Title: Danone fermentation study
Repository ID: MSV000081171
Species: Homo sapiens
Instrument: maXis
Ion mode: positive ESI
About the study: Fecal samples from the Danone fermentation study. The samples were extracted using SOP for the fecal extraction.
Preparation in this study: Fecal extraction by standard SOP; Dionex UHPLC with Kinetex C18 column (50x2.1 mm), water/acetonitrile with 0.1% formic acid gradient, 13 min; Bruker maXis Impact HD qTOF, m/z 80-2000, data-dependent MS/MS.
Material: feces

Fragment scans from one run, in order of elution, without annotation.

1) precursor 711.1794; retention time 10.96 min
Ion m/z = 99.0803; 108.0849; 117.0934; 157.1203; 166.1287; 175.1336; 233.1742; 365.1352; 366.1382; 679.4583
Abund = 32; 21; 19; 18; 23; 28; 19; 100; 71; 22

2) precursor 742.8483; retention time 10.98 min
Ion m/z = 81.0311; 87.0435; 157.1212; 725.4992; 725.8293; 726.1694; 739.4691; 740.8475; 741.1851; 742.8523
Abund = 31; 100; 26; 74; 89; 28; 28; 29; 59; 54

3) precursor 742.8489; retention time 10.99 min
Ion m/z = 81.0304; 87.0425; 287.1783; 679.4656; 725.5039; 725.8358; 739.5056; 740.4691; 741.1851; 742.8403
Abund = 19; 65; 21; 26; 80; 65; 29; 19; 46; 100

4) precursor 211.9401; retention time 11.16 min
Ion m/z = 84.9610; 105.0344; 106.0364; 143.9965; 149.0581; 169.9239; 170.9103; 188.9211; 189.9647; 211.9380
Abund = 10; 35; 11; 11; 93; 12; 26; 19; 9; 100

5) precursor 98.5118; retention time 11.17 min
Ion m/z = 77.9996; 80.9730; 86.0067; 87.0029; 88.0052; 89.0005; 90.9477; 96.0090; 96.0833; 97.0090
Abund = 4; 5; 3; 100; 7; 5; 7; 59; 4; 38

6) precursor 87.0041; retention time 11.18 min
Ion m/z = 84.0088; 87.0047
Abund = 8; 100

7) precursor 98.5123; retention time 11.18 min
Ion m/z = 77.9969; 78.9999; 84.0021; 86.0046; 86.9809; 87.0043; 88.0049; 96.0098; 97.0077
Abund = 5; 5; 5; 7; 6; 100; 8; 80; 16

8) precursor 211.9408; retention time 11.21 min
Ion m/z = 105.0124; 105.0326; 149.0589; 170.9117; 179.0018; 182.9139; 188.9249; 193.9274; 197.0172; 211.9384
Abund = 8; 53; 68; 13; 8; 10; 59; 13; 12; 100

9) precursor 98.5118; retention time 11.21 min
Ion m/z = 74.9531; 77.9979; 80.9736; 86.0050; 87.0041; 90.9476; 95.0119; 95.0326; 96.0104; 97.0115
Abund = 3; 5; 12; 10; 76; 12; 10; 5; 100; 26

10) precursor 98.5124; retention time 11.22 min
Ion m/z = 77.9994; 80.9710; 86.0038; 87.0051; 88.0049; 89.9628; 90.9495; 96.0096; 96.0794; 97.0086
Abund = 4; 3; 5; 100; 6; 7; 9; 77; 3; 17

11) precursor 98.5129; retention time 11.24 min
Ion m/z = 77.9957; 86.0035; 87.0043; 88.0028; 90.9464; 95.0136; 96.0086; 97.0105
Abund = 3; 10; 100; 6; 9; 14; 80; 14

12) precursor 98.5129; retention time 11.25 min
Ion m/z = 77.9995; 78.9976; 80.9736; 86.0035; 87.0044; 88.0054; 90.9459; 95.0109; 96.0090; 97.0089
Abund = 6; 2; 3; 5; 76; 16; 7; 3; 100; 11

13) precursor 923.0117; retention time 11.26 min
Ion m/z = 247.9351; 321.9274; 341.9352; 545.9561; 565.9611; 657.9632; 675.9783; 677.9730; 789.9883; 923.0138
Abund = 19; 15; 12; 11; 20; 11; 13; 38; 71; 100

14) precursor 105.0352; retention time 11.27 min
Ion m/z = 77.0387; 90.0207; 95.0491; 105.0337
Abund = 12; 7; 21; 100

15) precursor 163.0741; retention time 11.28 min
Ion m/z = 83.0902; 105.0332; 130.0032; 136.9581; 138.9831; 139.9673; 145.9531; 152.0364; 159.9707; 163.0739
Abund = 7; 68; 4; 7; 4; 4; 7; 6; 5; 100

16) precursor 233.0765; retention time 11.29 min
Ion m/z = 105.0323; 170.9152; 173.9295; 193.9346; 203.0981; 206.9319; 210.9349; 211.9386; 215.0193; 233.0789
Abund = 15; 39; 10; 10; 9; 15; 16; 55; 10; 100

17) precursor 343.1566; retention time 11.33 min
Ion m/z = 105.0336; 106.0300; 163.0746; 164.0764; 279.8882; 283.1194; 291.7784; 300.8839; 328.3768; 332.8553
Abund = 31; 5; 100; 17; 4; 4; 3; 5; 4; 3

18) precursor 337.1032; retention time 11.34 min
Ion m/z = 98.9840; 136.9340; 232.8706; 250.8802; 305.1310; 311.0538; 312.8360; 314.8774; 330.8456; 337.1046
Abund = 2; 1; 1; 3; 1; 1; 5; 2; 16; 100

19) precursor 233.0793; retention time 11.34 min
Ion m/z = 105.0348; 168.9325; 188.9262; 193.9328; 197.0230; 206.9424; 209.0646; 210.9328; 211.9414; 233.0771
Abund = 20; 7; 6; 13; 6; 7; 19; 11; 16; 100

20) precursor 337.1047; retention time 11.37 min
Ion m/z = 98.9843; 105.0332; 220.8963; 288.8749; 300.8812; 312.8317; 329.8470; 330.8444; 332.8694; 337.1046
Abund = 3; 1; 1; 2; 2; 3; 1; 13; 1; 100

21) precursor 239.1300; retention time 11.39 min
Ion m/z = 105.0327; 163.0751; 168.9921; 170.9182; 171.9211; 188.9241; 193.9226; 211.9378; 215.9109; 233.9091
Abund = 47; 100; 13; 35; 14; 38; 17; 56; 18; 17

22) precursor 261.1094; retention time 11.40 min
Ion m/z = 109.1041; 212.8947; 213.9777; 214.8676; 232.9176; 235.9133; 238.9335; 252.9229; 257.9125; 261.1073
Abund = 7; 8; 6; 7; 7; 8; 11; 9; 8; 100

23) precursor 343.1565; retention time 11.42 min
Ion m/z = 105.0331; 121.9127; 163.0746; 164.0798; 188.9307; 314.8723; 315.9091; 318.8974; 328.3599; 331.1874
Abund = 32; 2; 100; 16; 2; 2; 2; 3; 4; 3

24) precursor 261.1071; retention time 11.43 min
Ion m/z = 96.0517; 107.0804; 147.1172; 182.9149; 188.9123; 190.9610; 219.9144; 239.0487; 256.9366; 261.1088
Abund = 12; 11; 8; 7; 7; 7; 10; 14; 17; 100

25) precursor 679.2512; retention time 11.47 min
Ion m/z = 149.0573; 203.9446; 229.0827; 337.1038; 338.1116; 365.1386; 366.1290; 483.2440; 525.4493; 614.3971
Abund = 12; 8; 9; 27; 18; 100; 13; 11; 8; 8

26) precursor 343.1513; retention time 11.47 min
Ion m/z = 105.0332; 106.0367; 149.0617; 150.0713; 163.0758; 164.0794; 248.8948; 298.8921; 319.8358; 335.3562
Abund = 17; 2; 6; 2; 100; 15; 2; 2; 2; 2

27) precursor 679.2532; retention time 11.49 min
Ion m/z = 337.1030; 338.1078; 342.8345; 365.0875; 365.1335; 366.1458; 489.7216; 508.7690; 612.6840; 649.9156
Abund = 45; 7; 8; 7; 100; 20; 7; 7; 8; 6

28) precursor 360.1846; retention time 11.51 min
Ion m/z = 105.0335; 105.9072; 163.0755; 164.0783; 262.8875; 278.1206; 289.8618; 314.8703; 332.8858; 335.9116
Abund = 17; 3; 100; 12; 3; 3; 3; 5; 4; 3

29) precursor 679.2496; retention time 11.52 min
Ion m/z = 105.0314; 196.9767; 337.1025; 338.1087; 365.1346; 366.1398; 427.7171; 546.2020; 560.9472; 584.7200
Abund = 6; 6; 55; 20; 100; 14; 6; 6; 6; 6

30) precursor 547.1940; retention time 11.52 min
Ion m/z = 133.9656; 151.1494; 233.0785; 337.1043; 338.1005; 409.8036; 429.9457; 478.2206; 511.1514; 527.0122
Abund = 8; 7; 8; 100; 12; 6; 7; 6; 7; 12

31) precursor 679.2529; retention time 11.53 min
Ion m/z = 105.0303; 337.0648; 337.1044; 338.1060; 339.1039; 365.1353; 366.1428; 367.1388; 408.8081; 461.7742
Abund = 5; 7; 60; 13; 6; 100; 38; 8; 5; 7

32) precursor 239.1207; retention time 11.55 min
Ion m/z = 105.0318; 140.9733; 163.0744; 164.0777; 170.9127; 178.9514; 188.9318; 205.9395; 211.9395; 216.0151
Abund = 36; 7; 100; 14; 10; 12; 11; 9; 11; 7

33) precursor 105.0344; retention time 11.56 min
Ion m/z = 77.0384; 95.0481; 105.0334
Abund = 20; 13; 100

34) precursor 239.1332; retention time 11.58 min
Ion m/z = 105.0343; 106.0379; 160.9380; 163.0761; 164.0774; 170.9144; 188.9263; 203.1094; 209.0281; 211.9385
Abund = 18; 9; 8; 100; 12; 8; 13; 6; 10; 13

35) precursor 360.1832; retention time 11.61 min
Ion m/z = 105.0341; 163.0754; 164.0792; 296.8634; 309.9449; 314.8706; 337.2014; 347.8446
Abund = 12; 100; 19; 3; 2; 3; 3; 2

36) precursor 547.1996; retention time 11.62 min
Ion m/z = 233.0544; 233.0777; 293.3304; 322.1042; 337.1060; 338.1085; 408.8179; 444.8243; 451.2613; 526.9892
Abund = 5; 13; 5; 7; 100; 16; 7; 6; 5; 5

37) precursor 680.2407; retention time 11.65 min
Ion m/z = 105.0307; 166.0504; 337.1022; 338.1040; 365.1377; 366.1425; 367.1471; 530.9077; 578.7010; 597.3544
Abund = 4; 4; 49; 5; 100; 31; 9; 4; 4; 9

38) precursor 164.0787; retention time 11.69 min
Ion m/z = 105.0331; 149.0613
Abund = 100; 22

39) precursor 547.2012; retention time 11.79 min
Ion m/z = 233.0760; 337.1049; 338.1090; 339.2440; 340.1306; 366.4471; 375.9614; 410.7773; 526.9251; 526.9848
Abund = 16; 100; 18; 4; 4; 6; 4; 4; 4; 5

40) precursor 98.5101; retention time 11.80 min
Ion m/z = 87.0045; 96.0093; 97.0070
Abund = 100; 41; 23

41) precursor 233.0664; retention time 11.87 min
Ion m/z = 105.0329; 146.9500; 175.9206; 176.9401; 209.0662; 209.9442; 211.9371; 215.0219; 215.1246; 227.9661
Abund = 59; 22; 22; 24; 53; 32; 29; 100; 22; 28

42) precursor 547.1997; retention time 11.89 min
Ion m/z = 115.9613; 150.0606; 182.9714; 233.0760; 337.1024; 338.1114; 339.1050; 419.9190; 476.9945; 526.9847
Abund = 5; 3; 4; 17; 100; 11; 6; 4; 4; 4

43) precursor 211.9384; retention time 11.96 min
Ion m/z = 105.0130; 105.0333; 106.0379; 111.0967; 149.0594; 150.0612; 193.8817; 193.9338; 209.9277; 211.9373
Abund = 3; 28; 3; 2; 100; 17; 2; 2; 2; 7

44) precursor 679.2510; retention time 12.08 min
Ion m/z = 337.1028; 338.1084; 365.1376; 366.1415; 367.1327; 435.0091; 436.8768; 453.0848; 458.7487; 603.5653
Abund = 50; 6; 100; 17; 4; 3; 3; 3; 3; 3

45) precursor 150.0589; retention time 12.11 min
Ion m/z = 88.0127; 92.0551; 100.0238; 105.0337; 106.0375; 126.9964; 128.0200; 130.9662; 131.9756; 138.0524
Abund = 4; 5; 6; 100; 5; 4; 7; 12; 5; 4

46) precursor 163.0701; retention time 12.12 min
Ion m/z = 91.0548; 97.9686; 105.0325; 106.0377; 116.9450; 117.0555; 117.9789; 119.9517; 139.9788; 145.0226
Abund = 12; 9; 100; 8; 8; 17; 10; 9; 6; 9

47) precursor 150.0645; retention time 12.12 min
Ion m/z = 77.0377; 103.9576; 105.0332; 125.1008; 132.0046; 132.9006; 140.9474; 150.0633
Abund = 13; 5; 100; 5; 8; 6; 13; 75

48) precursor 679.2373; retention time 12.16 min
Ion m/z = 127.0527; 337.1042; 338.1116; 364.3387; 365.1348; 366.1400; 543.8669; 595.8845; 629.2996; 644.1917
Abund = 5; 52; 10; 6; 100; 27; 4; 5; 7; 5

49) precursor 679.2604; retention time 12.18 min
Ion m/z = 164.0913; 337.1067; 338.1056; 355.2069; 365.0727; 365.1376; 366.1375; 467.0639; 630.3338; 634.5325
Abund = 3; 54; 11; 3; 3; 100; 24; 3; 4; 3

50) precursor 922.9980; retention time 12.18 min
Ion m/z = 245.9379; 247.9331; 321.9309; 433.9481; 453.9484; 545.9556; 565.9633; 677.9781; 789.9925; 790.9936
Abund = 19; 26; 25; 22; 22; 20; 18; 62; 100; 18

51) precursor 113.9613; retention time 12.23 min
Ion m/z = 90.9475; 95.0872; 100.9423; 108.9568; 109.0315; 113.9630
Abund = 53; 7; 62; 25; 5; 100

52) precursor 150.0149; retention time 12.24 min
Ion m/z = 77.0386; 84.9511; 105.0337; 106.0414; 126.9702; 128.0187; 130.8520; 132.0045; 150.0165
Abund = 4; 9; 100; 17; 4; 4; 11; 16; 11

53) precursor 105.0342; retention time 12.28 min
Ion m/z = 78.0412; 95.0462; 105.0343
Abund = 7; 16; 100

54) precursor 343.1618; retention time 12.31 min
Ion m/z = 105.0334; 163.0751; 164.0785; 238.9955; 283.0239; 300.8926
Abund = 20; 100; 14; 2; 3; 3

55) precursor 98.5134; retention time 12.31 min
Ion m/z = 78.0004; 78.0372; 87.0052; 96.0101
Abund = 17; 23; 100; 92

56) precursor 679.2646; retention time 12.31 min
Ion m/z = 239.1277; 337.1025; 338.1067; 365.0887; 365.1374; 366.1390; 554.9517; 556.3986; 582.0057; 615.8706
Abund = 2; 24; 12; 2; 100; 22; 3; 2; 2; 4

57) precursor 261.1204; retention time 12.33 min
Ion m/z = 93.0689; 140.0421; 147.9836; 181.0237; 191.1312; 207.0215; 207.1438; 211.9399; 213.0205; 258.3264
Abund = 28; 39; 24; 23; 54; 28; 100; 26; 45; 26

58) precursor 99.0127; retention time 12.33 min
Ion m/z = 77.9973; 87.0051; 90.9472; 95.9787; 96.0097; 97.0106
Abund = 21; 100; 39; 17; 42; 18

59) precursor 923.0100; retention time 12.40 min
Ion m/z = 245.9384; 247.9327; 317.9402; 321.9282; 453.9450; 565.9623; 677.9746; 789.9875; 790.9901; 923.0098
Abund = 15; 17; 14; 24; 19; 19; 45; 80; 16; 100

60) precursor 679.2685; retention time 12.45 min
Ion m/z = 321.9202; 337.1048; 338.1087; 365.0810; 365.1376; 366.1407; 386.4043; 512.3181; 594.9284; 596.9606
Abund = 4; 44; 11; 5; 100; 16; 4; 4; 4; 6

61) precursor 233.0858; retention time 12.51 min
Ion m/z = 95.0414; 104.8900; 105.0320; 145.9647; 178.9991; 193.9259; 195.0049; 209.0632; 217.9432; 229.0346
Abund = 18; 22; 100; 15; 15; 18; 13; 13; 29; 13

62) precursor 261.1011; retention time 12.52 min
Ion m/z = 140.1108; 149.1051; 160.9715; 196.9188; 209.1553; 220.9514; 242.9301; 245.2358; 248.8997; 255.9115
Abund = 71; 74; 100; 100; 97; 71; 74; 85; 76; 76

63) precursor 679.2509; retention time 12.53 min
Ion m/z = 337.1093; 338.1087; 365.0996; 365.1357; 366.0900; 366.1389; 367.1444; 508.6768; 520.2114; 667.4633
Abund = 53; 9; 8; 100; 4; 30; 4; 4; 3; 3

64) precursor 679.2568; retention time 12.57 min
Ion m/z = 105.0356; 337.1040; 337.1563; 338.1035; 365.1368; 366.1387; 417.9145; 467.0147; 500.2373; 561.3373
Abund = 5; 64; 4; 12; 100; 22; 5; 4; 5; 4

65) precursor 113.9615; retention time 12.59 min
Ion m/z = 90.9466; 100.9428; 108.9594; 113.9632
Abund = 100; 10; 13; 88

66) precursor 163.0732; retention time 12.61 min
Ion m/z = 101.0618; 105.0335; 106.0363; 106.8447; 135.0471; 137.0105; 138.9831; 144.9943; 153.0303; 163.0755
Abund = 13; 100; 5; 5; 4; 9; 7; 8; 7; 85

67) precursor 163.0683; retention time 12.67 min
Ion m/z = 105.0327; 149.0388
Abund = 100; 8

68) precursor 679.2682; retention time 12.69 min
Ion m/z = 105.0340; 233.0846; 285.0686; 334.0995; 337.1040; 338.1075; 365.1359; 366.1402; 367.1424; 531.7936
Abund = 4; 3; 3; 3; 39; 9; 100; 21; 7; 3

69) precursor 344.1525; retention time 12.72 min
Ion m/z = 77.0358; 105.0343; 106.0358; 149.0589; 163.0748; 164.0760; 172.9535; 296.0904; 342.0769
Abund = 2; 24; 4; 5; 100; 13; 2; 3; 2

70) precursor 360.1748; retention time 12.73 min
Ion m/z = 105.0345; 163.0739; 164.0803; 165.0773; 313.2041; 314.8795; 315.3886; 317.8640; 327.8805; 345.1437
Abund = 22; 100; 16; 5; 5; 5; 6; 6; 5; 6

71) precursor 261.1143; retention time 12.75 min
Ion m/z = 148.9132; 149.0625; 225.0219; 237.9436; 256.9442
Abund = 76; 76; 100; 96; 92

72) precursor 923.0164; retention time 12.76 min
Ion m/z = 247.9313; 250.9083; 319.9345; 321.9272; 433.9396; 453.9380; 565.9641; 677.9781; 789.9903; 923.0160
Abund = 18; 14; 9; 15; 14; 10; 18; 46; 75; 100

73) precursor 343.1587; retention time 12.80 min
Ion m/z = 91.0182; 105.0330; 123.0535; 149.0559; 163.0370; 163.0749; 164.0798; 275.8784; 283.0258; 294.0318
Abund = 2; 31; 3; 4; 3; 100; 12; 2; 3; 3

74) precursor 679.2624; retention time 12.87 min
Ion m/z = 201.2536; 283.0349; 337.1045; 338.1049; 365.1329; 366.1411; 367.1448; 493.8466; 546.2719; 579.9865
Abund = 3; 4; 45; 15; 100; 16; 3; 3; 3; 4

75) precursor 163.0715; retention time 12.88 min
Ion m/z = 105.0314; 136.0467; 139.9803; 144.9578; 149.0667; 151.0411; 160.9734; 163.0748
Abund = 65; 10; 7; 5; 7; 5; 4; 100

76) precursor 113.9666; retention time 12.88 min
Ion m/z = 90.9478; 100.9442; 108.9595
Abund = 100; 11; 7

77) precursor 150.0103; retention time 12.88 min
Ion m/z = 77.0388; 81.0348; 95.0468; 103.0363; 105.0320; 128.0224; 132.0033; 136.0348; 144.9794
Abund = 6; 3; 7; 5; 100; 6; 5; 7; 9

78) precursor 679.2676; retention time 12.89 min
Ion m/z = 163.0770; 308.1475; 337.1049; 338.1058; 365.1367; 366.1416; 367.1408; 485.0818; 604.4789; 606.0571
Abund = 4; 3; 57; 7; 100; 22; 7; 3; 3; 3

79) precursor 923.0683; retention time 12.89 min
Ion m/z = 229.9197; 245.9352; 247.9335; 321.9298; 341.9351; 453.9424; 565.9621; 677.9758; 789.9924; 791.0126
Abund = 16; 27; 23; 31; 19; 19; 34; 100; 96; 17

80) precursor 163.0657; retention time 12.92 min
Ion m/z = 105.0340; 106.0319; 116.9471; 134.0962; 135.0376; 137.0133; 138.9868; 139.9818; 150.9630
Abund = 100; 9; 10; 8; 7; 7; 12; 20; 6

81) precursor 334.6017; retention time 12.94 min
Ion m/z = 105.0304; 134.9750; 149.0589; 150.0625; 197.0077; 215.0310; 255.2324; 268.8933; 330.0221; 331.1944
Abund = 16; 13; 100; 97; 19; 12; 12; 16; 13; 18

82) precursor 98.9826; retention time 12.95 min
Ion m/z = 87.0031; 96.0070; 98.9838
Abund = 56; 6; 100

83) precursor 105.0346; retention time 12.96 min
Ion m/z = 77.0375; 95.0390; 105.0331
Abund = 34; 5; 100

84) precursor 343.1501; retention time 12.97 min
Ion m/z = 105.0323; 130.0896; 163.0754; 164.0802; 165.0712; 167.0237; 206.9319; 215.0165; 283.0256; 301.9959
Abund = 27; 4; 100; 15; 3; 3; 2; 2; 4; 4

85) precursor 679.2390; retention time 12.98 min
Ion m/z = 180.8386; 215.0160; 223.0663; 335.0676; 337.1010; 338.1081; 339.1103; 365.1351; 366.1393; 367.1314
Abund = 3; 3; 3; 3; 59; 19; 4; 100; 38; 4

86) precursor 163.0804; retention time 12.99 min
Ion m/z = 105.0310; 107.0265; 117.0553; 131.0333; 135.1030; 138.0417; 138.9854; 139.9806; 147.0806; 158.0169
Abund = 100; 15; 10; 24; 14; 14; 15; 12; 14; 12

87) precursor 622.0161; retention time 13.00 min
Ion m/z = 145.1050; 175.0657; 308.9362; 393.9680; 518.4769; 541.0699; 544.3956; 548.9233; 566.3022; 622.0236
Abund = 11; 13; 14; 13; 13; 12; 15; 17; 11; 100

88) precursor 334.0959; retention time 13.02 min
Ion m/z = 105.0342; 149.0598; 150.0618; 151.0661; 334.0945
Abund = 5; 100; 11; 3; 8
